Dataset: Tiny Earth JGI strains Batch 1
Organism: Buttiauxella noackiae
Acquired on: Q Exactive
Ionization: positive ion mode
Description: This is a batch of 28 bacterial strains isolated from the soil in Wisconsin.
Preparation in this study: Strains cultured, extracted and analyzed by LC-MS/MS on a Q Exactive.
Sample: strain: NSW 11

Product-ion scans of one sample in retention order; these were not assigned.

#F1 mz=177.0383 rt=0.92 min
strong (>30%): 98.9778
medium (5-30%): 169.1006 163.0215 158.9997 149.0265 146.0630 136.0785 132.9611 120.0835 116.9886 86.0987 72.0829 70.0672
weak (<5%): 161.0328 150.9720 144.0838 134.9615 119.0216 118.0678 110.0738 102.0938 101.0108

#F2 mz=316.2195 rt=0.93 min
strong (>30%): 244.1350 86.0991 70.0675
medium (5-30%): 245.1370 244.1711 230.1190 229.1601 211.1492 185.1694 147.0800 143.1215 136.0791 129.1055 120.0839 116.0737 110.0743 104.0557 102.0942 84.0834 84.0470 72.0832 56.0516

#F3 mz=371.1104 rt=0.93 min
strong (>30%): 244.1350 86.0991 70.0675
medium (5-30%): 245.1375 245.1191 244.1710 230.1190 229.1602 197.1333 183.1538 169.1377 147.0800 136.0791 129.1055 120.0840 116.0737 115.0897 110.0743 104.0558 84.0834 84.0470 72.0832

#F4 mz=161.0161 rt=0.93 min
strong (>30%): 98.9777
medium (5-30%): 158.9997 146.0630 132.9610 120.0834 116.9885 86.0987 70.0672
weak (<5%): 161.0153 149.0264 144.0837 136.0784 134.9993 134.9614 119.0215 118.0677 102.9706 102.0937 101.0107 99.9811 72.0829 56.9667

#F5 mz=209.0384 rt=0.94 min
strong (>30%): 188.0749 146.0634 116.9888 98.9780 86.0989 70.0674
medium (5-30%): 202.1847 195.1172 191.9759 166.0649 163.0219 150.9723 149.0267 144.0841 136.0788 132.9614 129.1053 118.0681 110.0741 102.0940 84.0832 72.0831

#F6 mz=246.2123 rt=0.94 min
strong (>30%): 235.1243 195.1175 110.0742 86.0990 70.0675
medium (5-30%): 244.1347 236.1281 229.1599 209.1334 194.1335 166.0651 147.0798 143.1213 136.0789 136.0651 129.1054 120.0838 116.0736 107.0520 84.0833 84.0469 72.0831

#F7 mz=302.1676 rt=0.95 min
strong (>30%): 244.1350 136.0791 70.0675
medium (5-30%): 261.1295 244.1711 230.1190 229.1601 185.1694 147.0800 136.0652 129.1055 120.0839 116.0737 110.0742 107.0521 104.0557 102.0942 98.0628 86.0990 84.0834 84.0470 72.0832

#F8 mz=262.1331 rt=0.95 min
strong (>30%): 254.1669 251.1560 235.1244 195.1175 110.0742 86.0990 70.0675
medium (5-30%): 244.1349 236.1283 229.1600 194.1335 166.0652 147.0799 136.0790 136.0651 129.1055 116.0736 107.0520 102.0941 84.0833 84.0469 72.0832

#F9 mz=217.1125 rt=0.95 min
strong (>30%): 202.1848 195.1174 188.0750 146.0634 110.0741 98.9781 86.0990 70.0674
medium (5-30%): 211.1489 209.1332 181.1014 166.0650 163.0220 149.0268 144.0842 136.0789 132.9614 118.0681 116.9889 102.0941 84.0833 72.0831

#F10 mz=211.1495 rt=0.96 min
strong (>30%): 202.1848 195.1173 188.0749 146.0634 116.9888 98.9780 70.0674
medium (5-30%): 211.1489 209.1331 181.1013 163.0219 149.0268 144.0841 136.0788 134.9618 132.9614 118.0681 110.0741 102.0941 86.0989 84.0832 72.0831

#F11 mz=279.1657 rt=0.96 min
strong (>30%): 254.1671 251.1561 195.1176 136.0791 110.0743 86.0991 70.0675
medium (5-30%): 261.1294 244.1350 235.1245 229.1601 194.1336 166.0652 136.0652 129.1055 120.0839 116.0737 107.0521 102.0942 98.0629 84.0834 72.0832

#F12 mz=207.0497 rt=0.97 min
strong (>30%): 202.1848 188.0750 146.0634 116.9889 98.9780 70.0674
medium (5-30%): 195.1174 177.0112 163.0219 161.0158 149.0268 144.0842 136.0789 134.9997 134.9618 132.9614 118.0681 110.0741 102.0941 86.0989 84.0833 72.0831

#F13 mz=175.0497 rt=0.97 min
strong (>30%): 116.9887 98.9779
medium (5-30%): 169.1008 163.0217 161.0156 158.9999 149.0266 146.0632 134.9995 134.9616 132.9612 120.0836 119.0217 86.0988 70.0673
weak (<5%): 161.0329 152.9725 150.9721 136.0786 118.0679 102.0939 72.0830

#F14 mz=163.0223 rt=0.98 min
strong (>30%): 116.9887 98.9779
medium (5-30%): 163.0217 161.0156 159.0000 149.0268 146.0633 134.9995 120.0836 119.0218 70.0674
weak (<5%): 161.0330 152.9725 145.0378 136.0787 134.9617 132.9613 131.0046 121.0105 102.9709 101.0109 86.0989

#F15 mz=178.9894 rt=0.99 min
strong (>30%): 116.9889 98.9780
medium (5-30%): 177.0111 169.1011 163.0219 161.0158 149.0269 146.0634 134.9997 134.9618 132.9614 120.0838 119.0219 86.0989 70.0674
weak (<5%): 159.0001 152.9727 136.0789 131.0047 121.0106 102.0941 72.0831

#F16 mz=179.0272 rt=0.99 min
strong (>30%): 116.9888 98.9780
medium (5-30%): 177.0110 169.1009 163.0218 161.0157 149.0268 146.0633 134.9996 134.9617 132.9613 120.0837 119.0218 86.0989 70.0674
weak (<5%): 161.0331 159.0001 152.9727 136.0788 131.0046 102.0940 72.0830

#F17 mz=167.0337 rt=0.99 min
strong (>30%): 116.9887 98.9779
medium (5-30%): 163.0217 161.0156 158.9999 149.0267 146.0632 134.9995 120.0836 119.0217 70.0673
weak (<5%): 165.0375 161.0330 152.9725 145.0378 134.9617 132.9612 131.0045 121.0104 102.9708 101.0109 86.0988

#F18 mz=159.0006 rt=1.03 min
strong (>30%): 116.9887 98.9779
medium (5-30%): 159.0000 149.0268 146.0632 134.9995 120.0836 119.0218 70.0674
weak (<5%): 152.9726 147.0264 145.0378 134.9617 132.9613 131.0046 121.0105 102.9708 101.0109 99.9813 86.0988 56.9668

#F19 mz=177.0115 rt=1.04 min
strong (>30%): 116.9888 98.9780
medium (5-30%): 177.0110 169.1009 163.0218 161.0157 149.0268 146.0633 134.9996 134.9617 132.9613 120.0837 119.0218 70.0674
weak (<5%): 165.0375 159.0000 152.9726 150.9722 145.0378 121.0105 102.0940 86.0989

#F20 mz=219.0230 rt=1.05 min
strong (>30%): 202.1850 188.0752 146.0636 98.9782 70.0675
medium (5-30%): 211.1491 205.9927 195.1175 163.0221 149.0269 144.0843 136.0791 132.9616 129.1055 118.0682 116.9890 110.0742 102.0942 86.0990 84.0834 72.0832 62.0623

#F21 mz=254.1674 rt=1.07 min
strong (>30%): 254.1673 235.1247 110.0743 70.0676
medium (5-30%): 251.1563 244.1352 236.1284 225.0714 225.0485 195.1177 166.0653 156.0807 149.0271 136.0791 129.1056 120.0840 98.9782 91.0602 86.0991 84.0834 73.0493 72.0832

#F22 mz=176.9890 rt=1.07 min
strong (>30%): 116.9888 98.9780
medium (5-30%): 163.0219 161.0157 150.9723 149.0268 146.0634 134.9996 132.9614 120.0837 119.0219 70.0674
weak (<5%): 169.1010 165.0376 159.0001 152.9727 134.9618 121.0106 110.0741 102.0940 86.0989 84.0832

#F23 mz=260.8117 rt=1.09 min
strong (>30%): 254.1672 235.1246 110.0743 84.0834 70.0675
medium (5-30%): 251.1562 244.1354 236.1284 225.0484 195.1177 166.0653 156.0806 149.0271 136.0791 129.1056 120.0840 98.9782 91.0601 86.0991 73.0492 72.0832 57.0721

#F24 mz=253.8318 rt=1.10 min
strong (>30%): 235.1246 110.0743 84.0834 70.0676
medium (5-30%): 251.1562 236.1284 225.0484 207.1292 195.1177 166.0653 162.1066 156.0807 149.0271 136.0791 129.1056 115.0897 98.9782 91.0601 86.0991 73.0492 72.0832 57.0721

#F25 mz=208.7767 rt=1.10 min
strong (>30%): 202.1849 188.0751 146.0635 132.9615 116.9889 110.0742 98.9781 70.0675
medium (5-30%): 181.0330 163.0220 161.0159 156.0805 150.9724 149.0269 144.0842 136.0790 134.9998 134.9619 118.0682 102.0941 86.0990 84.0833

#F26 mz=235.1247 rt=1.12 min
strong (>30%): 235.1243 202.1849 156.0805 110.0742 84.0833 70.0675
medium (5-30%): 211.1490 207.1289 205.9926 195.1174 188.0751 166.0651 162.1064 149.0269 146.0635 136.0790 132.9615 129.1054 102.0941 98.9781 86.0990 62.0623

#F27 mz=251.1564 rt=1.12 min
strong (>30%): 235.1245 156.0806 110.0743 84.0834 70.0675
medium (5-30%): 251.1561 236.1283 231.1296 217.1133 207.1290 195.1176 183.1537 166.0652 162.1066 149.0270 136.0791 129.1055 115.0897 112.0899 98.9782 86.0991 73.0492

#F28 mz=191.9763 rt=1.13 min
strong (>30%): 116.9888 110.0741 98.9780 70.0674
medium (5-30%): 191.9758 188.0748 181.0328 169.1010 163.0218 161.0157 156.0804 150.9722 149.0269 146.0634 134.9996 134.9617 132.9613 121.0105 120.0837 102.0940 86.0989 84.0832

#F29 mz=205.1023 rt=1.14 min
strong (>30%): 202.1848 188.0749 146.0634 132.9614 116.9889 110.0741 98.9780 70.0674
medium (5-30%): 191.9760 176.9886 163.0219 161.0158 156.0804 150.9723 149.0268 145.0009 136.0789 134.9618 129.1054 102.0941 86.0989 84.0833

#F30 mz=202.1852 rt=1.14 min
strong (>30%): 146.0635 132.9615 116.9889 110.0742 98.9781 70.0675
medium (5-30%): 202.1848 191.9760 188.0750 169.1011 163.0220 161.0159 156.0805 150.9724 149.0270 134.9997 134.9619 131.0048 120.0838 102.0941 86.0990 84.0833

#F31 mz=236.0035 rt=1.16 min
strong (>30%): 110.0743 70.0675
medium (5-30%): 211.1492 207.1290 202.1850 195.1176 191.9763 188.0752 166.0652 156.0806 149.0270 146.0636 136.0791 132.9616 129.1055 115.0896 102.0942 98.9782 86.0990 84.0834 62.0623 57.0720

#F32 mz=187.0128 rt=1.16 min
strong (>30%): 132.9613 116.9888 98.9780 70.0674
medium (5-30%): 181.0328 169.1010 163.0218 161.0157 156.0804 150.9723 149.0269 146.0634 145.0008 134.9996 134.9617 121.0105 120.0837 119.0218 110.0741 102.0940 86.0989 84.0832

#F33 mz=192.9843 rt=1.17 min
strong (>30%): 132.9614 116.9888 98.9780 70.0674
medium (5-30%): 188.0749 187.0123 181.0328 176.9886 169.1010 163.0219 161.0158 156.0804 150.9723 149.0268 146.0634 145.0008 134.9996 134.9618 120.0837 110.0741 102.0940 84.0832

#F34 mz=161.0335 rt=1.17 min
strong (>30%): 116.9887 98.9779
medium (5-30%): 159.0000 150.9721 149.0267 146.0632 134.9995 132.9613 120.0836 110.0740 70.0673
weak (<5%): 156.0802 145.0378 145.0007 134.9617 131.0046 121.0104 119.0218 101.0109 86.0988 84.0832 56.9668

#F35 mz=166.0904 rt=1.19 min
strong (>30%): 116.9887 98.9779
medium (5-30%): 163.0217 161.0156 158.9999 150.9721 149.0267 146.0632 132.9612 120.0836 110.0740 70.0673
weak (<5%): 161.0329 145.0007 140.9638 134.9995 134.9616 131.0045 121.0104 119.0217 101.0109 84.0831

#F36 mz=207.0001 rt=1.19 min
strong (>30%): 146.0635 132.9615 116.9889 110.0742 98.9781 70.0675
medium (5-30%): 202.1848 191.9760 188.0750 187.0125 176.9887 163.0220 161.0159 156.0805 150.9724 149.0269 145.0009 134.9997 134.9619 102.0941 86.0990 84.0833

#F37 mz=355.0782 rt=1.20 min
strong (>30%): 355.0786 285.0166 129.1056 110.0744 91.0602 84.0834 73.0493 70.0676
medium (5-30%): 299.0689 286.0167 253.1357 244.1352 235.1248 183.1539 156.0807 149.0271 136.0792 115.0898 103.0783 98.9871 86.0991 72.0833

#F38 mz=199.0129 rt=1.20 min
strong (>30%): 150.9723 146.0634 132.9614 116.9888 98.9780 70.0674
medium (5-30%): 191.9759 188.0749 187.0123 181.0328 177.0111 176.9886 163.0219 161.0158 149.0269 145.0008 134.9996 121.0106 120.0838 110.0741 102.0940 84.0832

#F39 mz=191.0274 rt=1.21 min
strong (>30%): 132.9613 116.9887 98.9779
medium (5-30%): 188.0747 187.0122 181.0327 177.0109 176.9884 169.1009 163.0217 161.0157 150.9722 149.0268 146.0633 145.0007 134.9995 131.0046 120.0836 119.0218 110.0740 102.0940 70.0674

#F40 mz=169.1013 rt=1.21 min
strong (>30%): 132.9614 116.9888 98.9780
medium (5-30%): 163.0219 161.0157 150.9723 149.0269 146.0634 120.0837 110.0741 70.0674
weak (<5%): 169.1010 159.0001 146.9773 145.0009 134.9996 134.9617 131.0047 121.0106 119.0219 101.0110 84.0832

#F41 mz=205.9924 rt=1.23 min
strong (>30%): 191.9760 150.9724 146.0635 132.9614 116.9889 98.9781 70.0675
medium (5-30%): 202.1848 188.0750 187.0124 176.9886 163.0220 161.0158 149.0268 146.9774 145.0009 144.0842 136.0789 130.9850 110.0742 102.0941 84.0833

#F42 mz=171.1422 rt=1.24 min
strong (>30%): 132.9613 116.9887 98.9779
medium (5-30%): 163.0217 161.0156 158.9999 150.9722 149.0267 146.0633 134.9995 120.0836 70.0673
weak (<5%): 169.1008 161.0330 158.9771 146.9772 145.0007 131.0046 130.9849 121.0104 119.0218 110.0740

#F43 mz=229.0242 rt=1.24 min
strong (>30%): 202.1849 191.9761 150.9725 132.9615 110.0742 98.9781 70.0675
medium (5-30%): 211.1490 205.9925 195.1174 188.0751 184.9969 163.0220 149.9646 149.0269 146.0635 136.0789 116.9889 102.0941 86.0990 84.0833 57.0720

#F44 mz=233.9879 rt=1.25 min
strong (>30%): 202.1849 191.9761 150.9724 132.9615 110.0742 98.9781 70.0675
medium (5-30%): 225.0482 211.1489 205.9925 195.1174 188.0751 184.9968 156.0805 149.0269 146.0635 136.0790 116.9889 102.0941 86.0990 84.0833 57.0720

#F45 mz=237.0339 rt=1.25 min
strong (>30%): 235.1245 202.1850 191.9762 132.9616 110.0743 70.0675
medium (5-30%): 225.0483 211.1491 205.9926 195.1175 188.0752 156.0806 150.9725 149.0270 146.0636 136.0790 102.0942 98.9781 86.0990 84.0834 62.0623 57.0720

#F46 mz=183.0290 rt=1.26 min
strong (>30%): 132.9613 116.9887 98.9779
medium (5-30%): 177.0109 176.9884 172.9963 163.0217 161.0156 158.9999 150.9722 149.0267 146.9772 146.0633 145.0007 134.9995 120.0836 110.0740 70.0673
weak (<5%): 173.9648 169.1009 131.0046 119.0218

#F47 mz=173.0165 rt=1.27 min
strong (>30%): 132.9612 116.9887 98.9779
medium (5-30%): 163.0217 159.0000 150.9722 149.0267 146.9772 146.0633 134.9995 120.0836 70.0673
weak (<5%): 169.1008 161.0330 161.0156 145.0007 131.0045 119.0218 110.0740 101.0109 90.9502 73.0307

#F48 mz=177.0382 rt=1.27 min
strong (>30%): 132.9612 116.9887 98.9779
medium (5-30%): 163.0217 158.9999 150.9721 149.0266 146.9772 146.0632 134.9995 120.0836 70.0673
weak (<5%): 173.9647 172.9963 169.1008 161.0330 161.0156 145.0007 131.0045 119.0217 110.0740 73.0306

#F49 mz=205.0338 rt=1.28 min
strong (>30%): 202.1847 191.9759 150.9723 146.0634 132.9614 116.9888 98.9780 70.0674
medium (5-30%): 188.0749 187.0123 177.0111 176.9885 172.9964 163.0219 149.0267 146.9773 145.0008 136.0788 134.9996 130.9850 110.0741 102.0940

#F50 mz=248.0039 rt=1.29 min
strong (>30%): 235.1245 191.9762 132.9616 110.0743 70.0675
medium (5-30%): 239.1005 236.1284 225.0483 211.1491 195.1175 166.0652 164.9885 156.0807 150.9725 149.0270 136.0790 98.9781 91.0601 86.0990 84.0834 73.0492 57.0720

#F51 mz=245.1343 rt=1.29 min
strong (>30%): 235.1245 191.9762 132.9615 110.0742 70.0675
medium (5-30%): 236.1282 225.0712 225.0483 211.1491 207.0602 205.9926 195.1175 156.0806 150.9725 149.0270 146.0636 136.0790 98.9781 86.0990 84.0833 73.0492 57.0720

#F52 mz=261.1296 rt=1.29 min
strong (>30%): 235.1246 110.0743 70.0676
medium (5-30%): 261.1296 254.1672 251.1562 236.1283 225.0484 195.1176 191.9763 166.0652 156.0806 150.9725 149.0270 136.0791 132.9616 120.0840 91.0601 86.0991 84.0834 73.0492 57.0721

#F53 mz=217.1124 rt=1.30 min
strong (>30%): 202.1848 191.9760 150.9724 146.0635 132.9614 116.9889 102.0941 98.9781 70.0675
medium (5-30%): 203.1883 188.0750 187.0124 172.9966 163.0219 149.0268 146.9774 145.0009 136.0789 118.0681 110.0742 86.0990 62.0622

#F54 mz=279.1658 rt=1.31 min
strong (>30%): 261.1297 235.1247 136.0792 110.0744 70.0676
medium (5-30%): 254.1673 251.1564 236.1287 195.1177 156.0807 149.0271 129.1056 120.0840 107.0522 103.0783 98.9782 98.0629 91.0601 86.0991 84.0834 73.0493 57.0721

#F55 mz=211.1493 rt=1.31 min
strong (>30%): 202.1847 191.9759 150.9723 146.0634 132.9614 116.9888 102.0940 98.9780 70.0674
medium (5-30%): 203.1882 188.0749 187.0123 177.0379 177.0111 172.9964 163.0219 149.0267 146.9773 145.0008 134.9996 110.0741 62.0622

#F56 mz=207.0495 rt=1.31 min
strong (>30%): 202.1846 191.9758 150.9722 146.0633 132.9613 116.9888 102.0940 98.9780
medium (5-30%): 203.1881 188.0748 187.0123 177.0378 177.0110 172.9964 163.0218 149.0267 146.9773 145.0008 134.9996 110.0741 70.0674 62.0622

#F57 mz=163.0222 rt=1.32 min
strong (>30%): 132.9613 116.9888 98.9780
medium (5-30%): 163.0218 159.0001 150.9723 149.0268 146.0633 120.0837 102.0940 70.0674
weak (<5%): 161.0331 161.0157 146.9773 136.0649 134.9996 131.0047 119.0219 102.9709 101.0110 86.0989 73.0307

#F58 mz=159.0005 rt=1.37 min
strong (>30%): 98.9780
medium (5-30%): 159.0001 150.9723 149.0268 132.9614 120.0837 116.9888 70.0674
weak (<5%): 146.9773 146.0633 136.0649 134.9996 131.0047 119.0219 112.9939 102.9710 102.0941 101.0111 99.9814 86.0989 73.0307 69.0722

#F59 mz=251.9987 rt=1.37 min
strong (>30%): 235.1245 110.0743 70.0675
medium (5-30%): 239.1006 236.1284 225.0483 195.1176 191.9762 166.0652 162.1066 150.9725 149.0270 136.0791 132.9616 91.0601 86.0990 84.0834 73.0492 57.0721
weak (<5%): 207.1291 107.0521 98.9781

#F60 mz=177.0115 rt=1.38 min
strong (>30%): 132.9612 116.9886 98.9779
medium (5-30%): 177.0108 163.0216 158.9998 150.9721 149.0266 146.9771 146.0632 134.9994 120.0835 119.0217 70.0673
weak (<5%): 172.9962 169.1007 161.0329 145.0006 131.0045 110.0739 102.0939 73.0306
